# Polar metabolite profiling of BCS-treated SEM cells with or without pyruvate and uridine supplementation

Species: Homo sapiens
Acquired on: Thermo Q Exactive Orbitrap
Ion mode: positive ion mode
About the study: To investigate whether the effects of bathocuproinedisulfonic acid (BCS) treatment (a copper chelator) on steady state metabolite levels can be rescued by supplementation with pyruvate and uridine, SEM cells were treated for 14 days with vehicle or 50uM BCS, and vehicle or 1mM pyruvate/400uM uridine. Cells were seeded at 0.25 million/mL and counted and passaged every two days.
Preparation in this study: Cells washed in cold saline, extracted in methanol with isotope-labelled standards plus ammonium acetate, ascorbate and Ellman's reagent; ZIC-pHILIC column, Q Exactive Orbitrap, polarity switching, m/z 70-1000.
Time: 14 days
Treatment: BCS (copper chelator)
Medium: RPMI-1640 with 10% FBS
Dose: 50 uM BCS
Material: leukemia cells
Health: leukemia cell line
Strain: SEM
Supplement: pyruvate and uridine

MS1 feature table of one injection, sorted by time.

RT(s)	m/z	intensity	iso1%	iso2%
379	272.185	4.1e4	-	-
380	143.081	2.8e5	-	-
380	84.044	2.7e5	-	-
380	157.071	1.9e5	-	-
380	144.080	1.2e5	-	-
380	200.164	9.0e4	-	-
380	170.060	6.5e4	-	-
380	384.293	4.8e4	-	-
380	297.241	4.0e4	-	-
380	400.252	4.0e4	-	-
380	283.189	4.0e4	-	-
382	104.053	5.2e5	-	-
382	146.060	2.3e5	-	-
382	156.066	2.1e5	-	-
382	72.044	1.7e5	-	-
382	159.091	1.6e5	-	-
382	118.065	1.6e5	-	-
382	156.078	1.5e5	-	-
382	131.162	1.4e5	-	-
382	804.937	1.3e5	-	-
382	102.058	6.5e4	-	-
382	308.069	6.0e4	-	-
382	230.174	5.5e4	-	-
383	140.044	3.6e5	-	-
383	155.075	1.7e5	-	-
383	132.080	1.0e5	-	-
383	130.065	6.0e4	-	-
383	160.017	5.3e4	-	-
383	227.200	4.8e4	-	-
383	253.154	4.2e4	-	-
383	157.097	4.1e4	-	-
385	137.045	3.7e5	-	-
386	107.065	1.3e5	-	-
386	157.078	7.4e4	-	-
386	121.086	6.6e4	-	-
386	102.058	6.5e4	-	-
386	151.058	6.4e4	-	-
386	150.064	6.1e4	-	-
386	227.079	4.9e4	-	-
388	360.116	6.0e4	-	-
388	207.159	5.5e4	-	-
388	612.176	4.8e4	-	-
388	108.060	4.7e4	-	-
388	216.123	4.6e4	-	-
388	383.216	4.4e4	-	-
388	178.107	3.9e4	-	-
389	820.910	5.6e4	-	-
389	157.064	4.6e4	-	-
389	805.939	4.4e4	-	-
389	187.107	3.7e4	-	-
391	124.024	8.2e4	-	-
391	94.065	4.7e4	-	-
391	295.056	4.0e4	-	-
391	145.985	3.7e4	-	-
392	233.076	5.3e5	-	-
392	119.081	3.5e5	-	-
392	247.092	3.3e5	-	-
392	249.107	2.1e5	-	-
392	445.976	2.1e5	-	-
392	222.097	2.0e5	-	-
392	339.025	2.0e5	-	-
392	221.112	1.9e5	-	-
392	201.087	1.8e5	-	-
392	166.071	1.7e5	-	-
392	204.086	1.7e5	-	-
392	172.116	1.5e5	-	-
392	721.500	1.3e5	-	-
392	138.054	1.2e5	-	-
392	185.128	1.2e5	-	-
392	172.066	9.7e4	-	-
392	186.076	8.8e4	-	-
392	147.076	8.5e4	-	-
392	150.000	7.4e4	-	-
392	111.059	6.6e4	-	-
392	115.050	6.2e4	-	-
392	210.100	6.0e4	-	-
392	344.226	6.0e4	-	-
392	101.071	5.6e4	-	-
392	178.086	5.4e4	-	-
392	445.381	5.3e4	-	-
392	199.983	5.2e4	-	-
392	198.112	5.0e4	-	-
392	175.148	4.9e4	-	-
392	176.091	4.9e4	-	-
392	172.169	4.8e4	-	-
392	180.102	4.7e4	-	-
392	199.096	4.5e4	-	-
392	227.127	4.4e4	-	-
392	207.017	3.7e4	-	-
393	184.108	2.7e5	-	-
393	83.060	2.5e5	-	-
393	159.076	1.8e5	-	-
393	141.066	1.7e5	-	-
393	189.993	5.2e4	-	-
393	99.055	4.0e4	-	-
393	373.998	3.7e4	-	-
395	112.050	2.5e5	-	-
395	244.092	2.4e5	-	-
395	282.119	1.1e5	-	-
395	772.963	9.7e4	-	-
395	215.074	5.5e4	-	-
395	424.943	4.6e4	-	-
395	223.153	3.8e4	-	-
395	230.139	3.7e4	-	-
396	118.122	1.9e5	-	-
396	375.006	1.6e5	-	-
396	681.475	4.1e4	-	-
396	230.174	4.0e4	-	-
398	232.081	2.1e5	-	-
398	388.985	9.0e4	-	-
398	71.085	4.1e4	-	-
398	300.063	3.8e4	-	-
399	112.087	4.5e4	-	-
401	178.122	4.8e5	-	-
401	90.091	3.5e5	-	-
401	390.981	5.7e4	-	-
401	212.149	4.6e4	-	-
403	203.175	1.2e5	-	-
403	372.990	1.2e5	-	-
403	441.002	4.1e4	-	-
404	212.102	1.8e5	-	-
404	408.969	1.6e5	-	-
404	284.196	3.9e4	-	-
406	150.112	5.2e4	-	-
407	304.050	1.9e5	-	-
407	146.045	6.8e4	-	-
407	263.041	4.4e4	-	-
409	205.104	2.9e5	-	-
409	173.165	1.9e5	-	-
409	345.085	1.7e5	22	-
409	145.072	1.1e5	-	-
409	133.072	1.1e5	-	-
409	204.134	9.9e4	-	-
409	166.107	5.5e4	-	-
409	202.017	4.1e4	-	-
409	179.091	3.9e4	-	-
409	283.174	3.7e4	-	-
410	194.092	6.0e4	-	-
410	261.120	5.2e4	-	-
410	225.071	4.2e4	-	-
412	227.086	2.3e5	-	-
412	359.011	2.1e5	19	-
412	159.149	9.0e4	-	-
412	228.097	6.2e4	-	-
412	150.076	3.7e4	-	-
413	148.097	2.2e5	-	-
413	134.081	1.3e5	-	-
413	209.076	6.9e4	-	-
413	462.985	4.0e4	-	-
413	431.382	3.7e4	-	-
415	102.091	4.5e4	-	-
415	128.107	4.2e4	-	-
415	686.194	3.8e4	-	-
416	300.068	1.5e5	-	-
416	127.086	4.7e4	-	-
418	214.032	1.0e5	-	-
418	162.997	7.4e4	-	-
418	247.042	5.3e4	-	-
418	244.078	3.8e4	-	-
419	166.097	3.0e5	-	-
419	367.092	1.5e5	-	-
419	461.357	1.3e5	22	-
419	174.997	6.0e4	-	-
419	397.143	5.7e4	-	-
419	234.982	4.9e4	-	-
421	214.143	4.5e5	11	-
421	130.086	1.8e5	-	-
421	232.042	1.5e5	-	-
421	202.118	1.2e5	-	-
421	222.054	1.1e5	-	-
421	374.985	5.3e4	-	-
421	358.195	4.9e4	-	-
421	112.099	4.5e4	-	-
421	87.044	3.8e4	-	-
422	444.377	1.6e5	-	-
422	162.008	7.4e4	-	-
422	457.302	6.7e4	-	-
422	309.040	5.0e4	-	-
422	85.028	4.1e4	-	-
422	255.008	4.1e4	-	-
424	814.927	3.9e5	-	-
424	434.933	3.0e5	-	-
424	440.941	1.3e5	-	-
424	836.905	1.3e5	-	-
424	166.122	7.2e4	-	-
424	142.035	6.5e4	-	-
424	246.074	5.1e4	-	-
424	162.112	4.6e4	-	-
424	247.226	3.9e4	-	-
424	302.242	3.9e4	-	-
425	181.028	4.3e5	-	-
425	157.133	8.1e4	-	-
425	299.111	5.5e4	-	-
425	286.248	3.7e4	-	-
427	140.002	2.8e5	-	-
427	124.024	1.7e5	-	-
427	206.077	1.5e5	-	-
427	103.039	1.3e5	-	-
427	183.061	8.0e4	-	-
427	224.039	7.5e4	-	-
